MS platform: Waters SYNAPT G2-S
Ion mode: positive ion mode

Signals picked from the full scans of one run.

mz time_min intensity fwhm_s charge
226.1427 19.23 4.9e2 103 -
112.1125 19.23 4.6e2 57 -
502.3719 19.23 4.1e2 57 -
400.3576 19.23 4.0e2 57 -
846.7511 19.23 3.7e2 45 -
476.3049 19.31 1.1e3 213 -
628.4964 19.31 7.8e2 213 -
615.1809 19.31 6.7e2 71 -
711.2073 19.31 6.6e2 57 -
335.1249 19.31 6.5e2 98 -
614.4799 19.31 5.8e2 25 -
632.1129 19.31 5.8e2 120 -
151.0962 19.31 5.4e2 41 -
402.4080 19.31 5.3e2 65 -
716.5426 19.31 4.9e2 37 -
472.5748 19.31 4.7e2 34 -
167.1183 19.31 4.4e2 53 -
609.3883 19.31 3.9e2 29 -
783.1436 19.31 3.6e2 37 -
268.2993 19.37 9.4e2 267 -
343.0748 19.37 8.8e2 37 -
280.1905 19.37 7.3e2 361 -
815.6367 19.37 7.0e2 37 -
166.1339 19.37 6.4e2 74 -
847.6509 19.37 4.4e2 37 -
516.5400 19.37 4.1e2 37 -
326.9656 19.42 9.2e2 73 -
212.2009 19.42 6.4e2 229 -
211.1804 19.42 5.8e2 83 -
501.1498 19.42 4.8e2 29 -
703.5049 19.42 4.4e2 53 -
509.4532 19.42 4.2e2 53 -
564.3577 19.51 1.1e3 135 -
810.7530 19.51 6.0e2 78 -
761.3875 19.51 4.8e2 57 -
832.6845 19.51 4.7e2 61 -
764.6425 19.51 3.9e2 29 -
196.1702 19.51 3.6e2 29 -
631.1098 19.56 8.5e2 86 -
786.6018 19.56 8.3e2 49 -
239.1481 19.56 7.1e2 29 -
816.6409 19.56 6.4e2 74 -
244.7871 19.56 5.7e2 20 -
846.6477 19.56 4.8e2 24 -
110.0715 19.56 4.0e2 66 -
456.5980 19.56 3.8e2 37 -
608.3770 19.64 1.0e3 41 -
269.2659 19.64 9.0e2 181 -
250.1911 19.64 7.9e2 61 -
633.1066 19.64 5.9e2 128 -
355.2174 19.64 5.5e2 86 -
570.5955 19.64 5.5e2 86 -
649.4283 19.64 3.9e2 20 -
372.2300 19.64 3.4e2 32 -
251.0463 19.70 7.6e2 263 -
452.6056 19.70 7.3e2 225 -
313.3201 19.70 6.7e2 213 -
822.7487 19.70 6.2e2 128 -
325.3281 19.70 5.9e2 164 -
441.3235 19.70 5.5e2 66 -
590.4197 19.70 5.0e2 32 -
565.5174 19.70 4.6e2 81 -
570.4538 19.70 4.5e2 66 -
354.2804 19.70 4.4e2 29 -
391.3400 19.70 4.3e2 32 -
693.4637 19.70 4.1e2 45 -
461.1935 19.70 3.6e2 34 -
524.4732 19.70 3.5e2 25 -
307.1991 19.78 1.1e3 49 -
452.6021 19.78 6.5e2 37 -
820.7403 19.78 6.3e2 32 -
758.5595 19.78 3.3e2 49 -
634.4496 19.84 6.5e2 49 -
728.5858 19.84 4.4e2 49 -
271.1510 19.84 3.9e2 42 -
644.4484 19.84 3.8e2 42 -
311.2030 19.90 1.2e3 169 -
782.1523 19.90 8.5e2 78 -
652.4057 19.90 8.1e2 81 -
318.7204 19.90 6.6e2 37 -
846.6995 19.90 6.6e2 78 -
315.1777 19.90 5.8e2 81 -
656.5260 19.90 5.4e2 34 -
808.7284 19.90 5.4e2 49 -
393.2071 19.90 4.9e2 78 -
188.1281 19.90 4.7e2 49 -
503.3305 19.90 4.4e2 17 -
688.5136 19.90 4.4e2 49 -
566.6199 19.90 4.2e2 69 -
402.4083 19.90 4.0e2 41 -
731.1343 19.90 3.7e2 25 -
139.9150 19.98 1.1e3 90 -
710.2117 19.98 6.8e2 74 -
417.0324 19.98 5.6e2 25 -
359.2409 19.98 3.7e2 41 -
723.5200 20.04 8.4e2 29 -
533.3407 20.04 7.6e2 69 -
701.4192 20.04 6.1e2 41 -
658.5029 20.04 5.5e2 44 -
505.1076 20.04 5.2e2 25 -
